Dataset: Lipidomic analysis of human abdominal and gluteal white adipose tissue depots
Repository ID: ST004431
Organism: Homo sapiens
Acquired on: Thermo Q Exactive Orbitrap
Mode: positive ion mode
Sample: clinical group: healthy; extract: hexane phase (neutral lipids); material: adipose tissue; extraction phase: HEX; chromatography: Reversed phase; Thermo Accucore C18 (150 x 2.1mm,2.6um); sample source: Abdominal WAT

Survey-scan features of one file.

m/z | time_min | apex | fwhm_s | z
937.750 | 16.21 | 3.4e5 | 19 | -
826.580 | 16.21 | 2.5e5 | 16 | -
938.741 | 16.21 | 2.0e5 | 19 | -
263.237 | 16.21 | 1.5e5 | 485 | -
412.854 | 16.21 | 1.1e5 | 159 | -
906.776 | 16.25 | 1.7e6 | 24 | 1
935.710 | 16.25 | 6.2e5 | 16 | 1
911.736 | 16.25 | 5.5e5 | 19 | 1
736.700 | 16.25 | 3.1e5 | 19 | 1
668.620 | 16.25 | 2.9e5 | 11 | -
811.722 | 16.25 | 2.8e5 | 43 | -
835.604 | 16.25 | 2.3e5 | 11 | -
754.654 | 16.25 | 2.1e5 | 32 | -
902.746 | 16.25 | 2.1e5 | 16 | -
491.410 | 16.25 | 1.5e5 | 14 | -
336.311 | 16.25 | 1.2e5 | 343 | -
636.630 | 16.29 | 4.8e5 | 11 | -
857.663 | 16.29 | 3.2e5 | 19 | 1
634.877 | 16.29 | 2.4e5 | 232 | -
422.883 | 16.29 | 1.7e5 | 304 | -
256.963 | 16.29 | 1.4e5 | 231 | -
824.675 | 16.34 | 2.0e5 | 19 | -
529.462 | 16.34 | 1.4e5 | 11 | -
909.695 | 16.39 | 9.5e5 | 33 | 1
411.347 | 16.39 | 2.4e5 | 35 | -
941.741 | 16.39 | 1.4e5 | 16 | -
798.661 | 16.43 | 6.2e5 | 14 | -
780.671 | 16.43 | 4.0e5 | 38 | 1
437.363 | 16.43 | 3.8e5 | 24 | -
945.752 | 16.43 | 3.4e5 | 60 | -
807.690 | 16.43 | 2.8e5 | 41 | -
710.565 | 16.43 | 2.6e5 | 32 | -
425.135 | 16.43 | 2.3e5 | 536 | -
782.685 | 16.43 | 1.8e5 | 30 | -
793.707 | 16.43 | 1.8e5 | 19 | -
800.563 | 16.43 | 1.6e5 | 27 | -
881.762 | 16.48 | 4.5e5 | 33 | -
880.760 | 16.48 | 4.4e5 | 27 | -
775.665 | 16.48 | 2.6e5 | 49 | -
647.560 | 16.48 | 2.6e5 | 11 | -
